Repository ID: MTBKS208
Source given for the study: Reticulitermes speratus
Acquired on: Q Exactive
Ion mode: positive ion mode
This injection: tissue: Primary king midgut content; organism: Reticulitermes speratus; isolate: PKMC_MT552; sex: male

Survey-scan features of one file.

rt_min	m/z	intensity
2.58	350.9822	7.2e4
2.58	511.8297	6.5e4
2.58	320.9441	2.5e4
2.60	285.2062	7.9e4
2.60	256.0869	7.7e4
2.60	359.9469	4.7e4
2.60	239.1430	4.2e4
2.60	379.2489	4.2e4
2.60	357.9272	4.0e4
2.60	341.9046	2.9e4
2.60	303.8849	2.5e4
2.64	302.2332	9.9e4
2.64	222.1700	6.1e4
2.64	335.2220	3.0e4
2.64	301.2012	2.7e4
2.64	241.2036	2.6e4
2.64	272.1857	2.3e4
2.64	232.1696	2.1e4
2.64	331.9625	2.1e4
2.68	539.1636	6.5e4
2.68	249.1847	3.4e4
2.68	257.1900	3.1e4
2.68	238.1882	2.8e4
2.68	228.0556	2.5e4
2.68	223.1691	2.4e4
2.68	279.9819	2.2e4
2.73	423.2751	8.2e4
2.73	251.2004	5.8e4
2.73	236.9071	2.9e4
2.73	361.9937	2.8e4
2.73	476.7756	2.6e4
2.73	504.8342	2.1e4
2.76	401.2619	6.1e4
2.76	318.2275	5.9e4
2.76	304.2766	3.4e4
2.76	555.3543	2.7e4
2.76	328.8918	2.5e4
2.76	544.7629	2.1e4
2.79	304.3026	4.3e4
2.79	303.2172	3.4e4
